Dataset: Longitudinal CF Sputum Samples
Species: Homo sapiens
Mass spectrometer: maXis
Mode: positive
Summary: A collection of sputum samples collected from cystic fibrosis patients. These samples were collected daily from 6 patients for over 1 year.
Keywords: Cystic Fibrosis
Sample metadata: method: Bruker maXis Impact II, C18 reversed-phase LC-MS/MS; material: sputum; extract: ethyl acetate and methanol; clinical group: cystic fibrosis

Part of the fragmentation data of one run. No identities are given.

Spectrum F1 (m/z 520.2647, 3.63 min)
strong (>30%): 110.0739 115.0526 120.0832 129.1038 131.0829 157.0618 175.0714 203.0665 209.1029 237.1217 260.0878 379.2060
medium (5-30%): 143.1202 221.1281 223.1536 322.1849 343.1603 351.2123

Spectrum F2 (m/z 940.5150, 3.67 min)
strong (>30%): 940.5128
medium (5-30%): 446.2574
weak (<5%): 261.1647 330.1804 348.1890 428.2466 447.2638 448.2635 477.2430 593.3259 675.3450 680.3568 681.3650 741.3344 780.8954 922.5043 923.5091 937.4634

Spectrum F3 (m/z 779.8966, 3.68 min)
strong (>30%): 779.8962
weak (<5%): 187.1070 215.1396 254.0565 279.1313 417.2184 470.7648 504.2497 528.2812 558.2942 662.3331 679.3594 697.0754 715.3854 721.3749 735.3679 776.4360 777.4030

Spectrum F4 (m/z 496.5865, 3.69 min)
strong (>30%): 120.0814 129.1049 145.0979 157.0628 159.0905 166.0863 175.0731 203.0679
medium (5-30%): 110.0731 171.1140 173.0929 186.1257 215.1389 223.1549 260.0828 372.1983 452.2476 494.2375

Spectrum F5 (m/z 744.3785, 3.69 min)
strong (>30%): 254.0591 744.3775
medium (5-30%): 310.2097 413.2378 482.2203 494.2706 524.3096 525.3193 588.3002 606.7961 613.2974 615.3146 619.8240 637.3871 738.3474 741.3834 742.3798 742.4278

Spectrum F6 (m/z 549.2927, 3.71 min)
strong (>30%): 110.0739 120.0829 187.1448 215.1377 227.1129 280.1397 393.2227 494.2724
medium (5-30%): 136.0765 201.1242 235.1428 251.1497 254.0612 326.1827 377.2311 417.7139 418.2154 495.2703

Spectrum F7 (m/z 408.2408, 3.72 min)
strong (>30%): 120.0824 136.0776 185.0938 237.1333 254.1607 326.1690 367.2405 373.2293 384.2069 401.2255
medium (5-30%): 86.1002 110.0753 118.0880 211.1455 342.6937 351.6994 352.6958 402.2303

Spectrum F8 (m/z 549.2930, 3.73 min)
strong (>30%): 120.0837 187.1445 227.1140 280.1402 494.2695
medium (5-30%): 110.0737 188.1467 209.1026 215.1401 254.0595 281.1432 326.1808 365.2265 393.2255 405.2208 417.7144 466.2750 495.2716

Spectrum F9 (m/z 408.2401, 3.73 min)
strong (>30%): 120.0825 129.1049 183.1516 254.1596 302.1698 326.1692 351.6991 367.2437 373.2321 401.2271
medium (5-30%): 104.0562 118.0911 185.1000 195.1154 211.1423 237.1323 384.1984 402.2327

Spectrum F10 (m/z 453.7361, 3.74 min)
strong (>30%): 173.1288
medium (5-30%): 86.1011 120.0835 174.1318 184.0718 201.1252 202.0816 229.1567 230.0778 237.1312 254.1599 288.2039 351.6962 384.1977 401.2262 417.2431 449.2311 451.2297

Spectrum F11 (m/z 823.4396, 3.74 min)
strong (>30%): 823.4362
medium (5-30%): 254.0606 494.2723 607.3530 740.0026 819.4183 821.4240
weak (<5%): 495.2774 694.3683 698.3138 698.3513 702.3920 740.3542 740.6644 758.3070 820.4346 820.9418 821.3670

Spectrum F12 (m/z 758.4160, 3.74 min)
strong (>30%): 187.1086 254.0582
medium (5-30%): 129.1041 185.1654 188.1116 213.1590 255.0620 288.1570 401.2308 505.2700 615.3417 632.3086 656.3510 665.3642 665.8655 749.4001 751.3739 756.3957

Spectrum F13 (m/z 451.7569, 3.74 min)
strong (>30%): 173.1290
medium (5-30%): 86.1001 120.0837 174.1305 184.0755 185.0999 201.1224 202.0832 230.0786 237.1388 254.1604 279.1631 288.2067 302.1673 351.6977 352.2003 401.2296 417.2420

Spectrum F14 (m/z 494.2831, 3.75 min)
strong (>30%): 129.1046 145.0986 159.0926 173.0928 186.1243 372.2010 471.2692
medium (5-30%): 86.1006 141.1048 157.1353 214.1185 232.1272 272.1733 285.1912 286.1752 300.1677 355.1772 400.2222

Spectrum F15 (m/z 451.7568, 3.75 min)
strong (>30%): 173.1291
medium (5-30%): 120.0829 174.1313 185.1025 201.1238 230.0762 237.1336 254.1606 255.1688 293.1563 302.1705 351.6988 352.1991 373.2318 384.2037 401.2283 449.2403
weak (<5%): 195.1134

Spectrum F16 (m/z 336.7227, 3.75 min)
strong (>30%): 214.1308 299.2184 327.2116
medium (5-30%): 86.1011 112.0899 132.1035 155.0822 157.1095 169.1093 187.1411 197.1025 198.1106 233.1484 282.1913 300.2208 310.1858 326.2264 328.2177

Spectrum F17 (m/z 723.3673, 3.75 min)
strong (>30%): 185.1657 213.1603 723.3659
medium (5-30%): 186.1694 243.1364 286.1783 429.2008 542.2333 558.2367 629.3363 652.3171 672.4300 690.0103 698.2776 717.0278 717.3646 717.6970 720.3845

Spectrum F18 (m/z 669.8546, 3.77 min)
strong (>30%): 187.1080
medium (5-30%): 120.0825 185.1664 187.1446 188.1128 213.1590 215.1379 288.1530 415.2310 416.2359 494.2685 576.8032 577.3091 607.3525 608.3594 619.3167 661.8561 669.8584

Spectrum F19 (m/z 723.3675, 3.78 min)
strong (>30%): 185.1649 213.1586 286.1732 723.3649
medium (5-30%): 169.0983 215.1417 263.1370 607.8148 646.2997 689.5011 717.0708 717.3592 717.6893 720.3474 720.3834 721.3795 721.5721 721.8313

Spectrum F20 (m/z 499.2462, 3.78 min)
strong (>30%): 120.0823 136.0763 233.1307 256.1421 344.1860 417.7142 499.2454
medium (5-30%): 86.1003 137.0785 157.1348 195.0833 199.1845 229.1558 261.1194 284.1347 369.1891 408.7070 418.2173

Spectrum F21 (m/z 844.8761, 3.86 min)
strong (>30%): 843.1271 843.3726
medium (5-30%): 844.8728
weak (<5%): 665.8580 666.3525

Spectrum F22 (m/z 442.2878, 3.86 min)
strong (>30%): 86.0992 120.0834 157.1075 159.0979 173.1275 185.1660 201.1224 215.1392 216.0918 226.1208 229.1494 245.1894 252.1004 313.1582 378.1255 386.1797 423.2756 440.2974

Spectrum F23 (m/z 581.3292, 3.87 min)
strong (>30%): 581.3280
medium (5-30%): 129.1048 166.0861 175.0855 186.1240 201.1215 215.1404 226.1198 233.1509 243.1430 247.1434 425.2499 517.3305 537.6292 547.7802 548.2825 556.7812 557.2850

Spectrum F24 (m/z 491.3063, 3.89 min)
strong (>30%): 102.0575 115.0540 244.0922 284.1248 315.1286
medium (5-30%): 86.0996 187.0737 201.0870 203.1385 216.1014 287.1340 377.7092 383.1904 400.2138 420.2565 428.2113 434.2581 468.3625

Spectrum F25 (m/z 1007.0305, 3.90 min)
strong (>30%): 1007.0331
medium (5-30%): 1004.5186 1005.4695
weak (<5%): 189.1204 244.1256 473.2423 634.2717 666.2797 718.6171 771.3569 810.8806 843.3859 968.5431 971.4015 1003.9749 1004.1698 1004.6454 1005.5242

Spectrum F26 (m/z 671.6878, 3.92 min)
strong (>30%): 263.1381
medium (5-30%): 120.0845 166.0880 212.1411 215.1394 227.1029 229.1161 229.1543 264.1407 323.1703 324.1713 431.2115 457.2675 585.2961 586.2986 669.4106 669.8524
weak (<5%): 573.7905

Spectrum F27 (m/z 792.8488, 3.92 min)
strong (>30%): 229.1547
medium (5-30%): 230.1587 328.2245 455.1788 472.2051 559.2371 560.2383 584.2161 699.2486 700.2473 787.3799 787.4077 789.4414
weak (<5%): 136.0767 215.1495 263.1357 340.1482 790.4388

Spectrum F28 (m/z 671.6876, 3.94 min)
strong (>30%): 263.1384 431.2111
medium (5-30%): 120.0840 159.0936 166.0877 229.1509 264.1386 313.1509 318.1289 323.1742 457.2720 458.2754 526.2850 544.2941 585.3021 619.3329 669.3185 669.4344

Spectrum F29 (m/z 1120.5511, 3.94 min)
strong (>30%): 1120.5520
medium (5-30%): 628.3282 629.3318 741.4138 989.4581 990.4625
weak (<5%): 398.1656 493.2302 497.2328 610.3254 628.4127 890.3896 891.3840 972.4176 1102.5527 1103.5247 1117.5458 1118.5907

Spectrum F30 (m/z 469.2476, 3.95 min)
strong (>30%): 110.0724 118.0904 120.0847 129.1039 225.0977 234.1219 429.2513 455.2491 455.7495
medium (5-30%): 86.0980 201.1264 235.1096 262.1156 276.1691 398.2283 421.2420 429.7458 447.1077
